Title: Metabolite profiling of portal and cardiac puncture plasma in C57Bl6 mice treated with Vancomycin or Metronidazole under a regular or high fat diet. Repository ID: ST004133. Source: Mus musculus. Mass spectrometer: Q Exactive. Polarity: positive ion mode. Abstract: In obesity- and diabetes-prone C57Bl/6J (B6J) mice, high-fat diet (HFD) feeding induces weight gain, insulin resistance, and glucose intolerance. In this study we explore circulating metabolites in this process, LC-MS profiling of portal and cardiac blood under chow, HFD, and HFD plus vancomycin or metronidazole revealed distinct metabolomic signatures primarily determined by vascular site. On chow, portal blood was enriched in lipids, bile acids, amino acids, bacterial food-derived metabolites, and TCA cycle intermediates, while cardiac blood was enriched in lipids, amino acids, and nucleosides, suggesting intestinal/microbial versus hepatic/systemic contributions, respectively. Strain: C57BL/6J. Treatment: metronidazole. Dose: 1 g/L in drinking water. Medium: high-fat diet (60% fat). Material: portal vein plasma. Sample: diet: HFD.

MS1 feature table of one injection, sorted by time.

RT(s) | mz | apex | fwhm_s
364 | 409.063 | 9.7e5 | 3
364 | 139.020 | 2.3e5 | 3
364 | 285.186 | 2.3e5 | 3
364 | 391.281 | 2.0e5 | 69
364 | 544.378 | 2.0e5 | 2
364 | 173.200 | 1.9e5 | 22
364 | 425.037 | 4.5e5 | 3
364 | 198.184 | 4.9e5 | 69
364 | 135.101 | 2.3e5 | 71
364 | 246.093 | 1.6e5 | 3
365 | 102.127 | 8.2e5 | 4
365 | 319.220 | 2.5e5 | 5
365 | 228.267 | 3.4e5 | 3
365 | 295.285 | 2.1e5 | 2
366 | 362.118 | 1.8e5 | 3
366 | 202.052 | 4.4e5 | 4
366 | 173.077 | 3.2e5 | 6
367 | 432.277 | 1.3e6 | 5
367 | 228.096 | 1.2e6 | 4
367 | 250.078 | 1.1e6 | 6
367 | 430.227 | 8.2e5 | 3
367 | 628.323 | 3.2e5 | 3
367 | 143.153 | 2.9e5 | 67
368 | 477.167 | 2.8e5 | 3
368 | 206.080 | 1.7e5 | 4
368 | 173.106 | 8.2e5 | 4
369 | 223.106 | 1.9e6 | 4
369 | 217.103 | 2.3e5 | 5
369 | 516.298 | 1.0e6 | 6
369 | 102.127 | 9.7e5 | 5
369 | 245.087 | 2.2e5 | 4
369 | 521.254 | 1.6e5 | 5
369 | 136.075 | 1.5e5 | 4
369 | 292.225 | 2.4e5 | 3
369 | 124.086 | 4.9e5 | 26
369 | 101.070 | 4.9e5 | 18
370 | 276.197 | 7.3e5 | 3
370 | 171.185 | 4.8e5 | 36
370 | 171.148 | 5.5e5 | 70
370 | 124.075 | 4.1e5 | 3
370 | 139.122 | 3.4e5 | 37
370 | 86.059 | 8.9e5 | 3
370 | 104.061 | 7.6e5 | 1
370 | 144.174 | 2.7e5 | 2
370 | 195.115 | 2.1e5 | 2
370 | 336.102 | 1.9e5 | 2
370 | 257.155 | 4.8e5 | 2
370 | 79.023 | 2.9e5 | 3
370 | 151.061 | 2.8e5 | 2
370 | 145.169 | 2.5e5 | 58
370 | 100.111 | 2.1e5 | 66
370 | 120.065 | 1.7e5 | 5
371 | 127.072 | 1.7e5 | 2
371 | 344.124 | 1.6e5 | 1
371 | 255.078 | 5.5e5 | 2
371 | 167.015 | 1.5e6 | 1
371 | 232.062 | 1.0e6 | 3
371 | 189.122 | 8.0e5 | 3
371 | 365.102 | 7.1e5 | 2
371 | 474.202 | 4.4e5 | 2
371 | 353.097 | 3.6e5 | 2
372 | 79.022 | 4.0e5 | 1
372 | 543.236 | 2.5e6 | 3
372 | 103.053 | 2.4e6 | 1
372 | 343.120 | 1.1e6 | 2
372 | 91.053 | 9.8e5 | 1
373 | 171.075 | 1.1e6 | 2
373 | 369.381 | 1.2e6 | 1
373 | 354.135 | 5.9e5 | 3
373 | 118.064 | 1.9e6 | 3
374 | 208.042 | 2.1e6 | 3
374 | 120.056 | 1.9e6 | 2
374 | 78.045 | 1.8e6 | 2
374 | 159.927 | 1.7e6 | 3
374 | 91.053 | 8.6e5 | 3
374 | 77.037 | 1.9e6 | 1
374 | 144.080 | 1.8e6 | 3
374 | 230.043 | 1.7e6 | 5
375 | 159.929 | 1.1e6 | 4
375 | 204.355 | 8.1e5 | 3
375 | 123.060 | 8.9e5 | 4
376 | 639.715 | 1.3e6 | 4
376 | 230.083 | 2.6e6 | 3
376 | 454.075 | 2.5e6 | 3
377 | 252.039 | 2.1e6 | 3
377 | 248.166 | 1.8e6 | 3
377 | 130.158 | 9.1e5 | 6
377 | 216.084 | 8.0e5 | 20
377 | 253.039 | 7.5e5 | 2
377 | 466.326 | 3.0e5 | 1
377 | 127.021 | 2.5e6 | 3
377 | 215.092 | 1.8e6 | 20
377 | 127.019 | 9.8e5 | 5
377 | 503.058 | 7.4e5 | 3
377 | 378.044 | 5.4e5 | 2
377 | 751.087 | 5.2e5 | 2
377 | 143.048 | 1.1e6 | 2
378 | 523.045 | 1.2e6 | 3
378 | 239.147 | 4.7e5 | 13
378 | 273.016 | 8.7e5 | 2
378 | 80.024 | 4.6e5 | 16
378 | 309.179 | 3.2e5 | 1
378 | 525.041 | 2.6e5 | 2
378 | 114.091 | 2.3e5 | 1
378 | 526.290 | 2.2e6 | 3
378 | 152.106 | 1.8e6 | 3
378 | 398.030 | 1.4e6 | 5
378 | 333.124 | 4.0e5 | 3
378 | 300.199 | 2.8e5 | 18
378 | 775.065 | 2.6e5 | 2
378 | 294.998 | 2.0e5 | 1
379 | 319.108 | 3.3e5 | 3
379 | 391.281 | 2.8e5 | 4
379 | 149.999 | 5.2e5 | 3
379 | 198.184 | 4.7e5 | 18
379 | 139.122 | 4.7e5 | 12
379 | 130.060 | 1.9e5 | 6
379 | 163.132 | 7.8e5 | 18
379 | 133.060 | 6.0e5 | 3
379 | 83.060 | 5.2e5 | 17
379 | 146.979 | 5.0e5 | 11
379 | 286.272 | 4.9e5 | 3
379 | 189.029 | 1.7e5 | 2
379 | 467.294 | 1.6e5 | 3
379 | 151.096 | 5.6e5 | 17
379 | 240.179 | 2.6e5 | 6
380 | 126.028 | 2.7e5 | 2
380 | 341.081 | 1.9e5 | 2
380 | 169.985 | 9.2e5 | 3
380 | 141.065 | 2.9e5 | 3
380 | 103.053 | 1.8e5 | 3
380 | 199.041 | 1.8e5 | 3
380 | 132.101 | 3.4e5 | 4
380 | 256.174 | 1.9e5 | 11
380 | 457.310 | 1.7e5 | 2
380 | 257.093 | 3.1e5 | 3
381 | 195.122 | 1.0e6 | 18
381 | 173.164 | 6.2e5 | 3
381 | 173.200 | 2.2e5 | 18
381 | 111.091 | 1.8e5 | 10
381 | 605.918 | 1.7e5 | 3
381 | 438.295 | 3.4e5 | 3
381 | 327.065 | 1.9e6 | 4
381 | 476.303 | 1.3e6 | 4
381 | 143.154 | 3.3e5 | 18
381 | 123.091 | 2.1e5 | 9
381 | 196.153 | 1.9e5 | 6
381 | 349.047 | 1.8e5 | 3
381 | 205.047 | 4.6e5 | 5
381 | 142.158 | 1.8e5 | 3
381 | 548.272 | 1.6e5 | 3
382 | 349.119 | 2.4e5 | 2
383 | 526.290 | 2.4e6 | 3
383 | 481.259 | 1.7e5 | 4
383 | 455.331 | 1.8e5 | 3
383 | 427.074 | 1.6e5 | 3
383 | 565.279 | 4.9e5 | 5
383 | 281.111 | 3.3e5 | 3
383 | 296.093 | 2.1e5 | 2
383 | 560.324 | 1.3e6 | 6
383 | 121.064 | 6.3e5 | 4
383 | 122.096 | 2.9e5 | 17
383 | 167.015 | 2.1e5 | 5
384 | 226.052 | 2.5e6 | 4
384 | 425.078 | 1.7e6 | 4
384 | 233.127 | 4.5e5 | 2
384 | 504.304 | 3.9e5 | 3
384 | 162.075 | 1.7e5 | 9
384 | 138.091 | 4.2e5 | 4
384 | 524.272 | 2.6e5 | 3
384 | 103.053 | 2.5e5 | 3
384 | 604.141 | 2.0e6 | 3
384 | 104.061 | 6.0e5 | 4
384 | 626.122 | 5.4e5 | 3
384 | 786.592 | 1.5e5 | 1
384 | 204.044 | 1.3e6 | 3
384 | 186.029 | 5.0e5 | 4
384 | 426.082 | 4.2e5 | 3
384 | 217.103 | 3.0e5 | 7
384 | 258.190 | 1.8e5 | 3
384 | 220.062 | 1.7e5 | 4
385 | 126.021 | 2.1e6 | 1
385 | 227.055 | 2.7e5 | 4
385 | 316.209 | 1.8e5 | 2
385 | 447.060 | 1.8e5 | 5
385 | 193.096 | 1.5e5 | 3
385 | 480.306 | 1.8e6 | 3
385 | 308.192 | 1.6e5 | 2
385 | 171.185 | 6.0e5 | 19
386 | 264.050 | 5.9e5 | 3
386 | 204.039 | 4.8e5 | 1
386 | 244.225 | 2.6e5 | 3
386 | 261.129 | 1.8e5 | 6
386 | 246.015 | 1.1e6 | 6
386 | 512.464 | 2.3e5 | 3
386 | 100.050 | 1.7e5 | 3
387 | 272.231 | 2.6e5 | 3
387 | 315.135 | 6.3e5 | 3
387 | 277.174 | 2.5e5 | 3
387 | 500.272 | 4.0e5 | 3
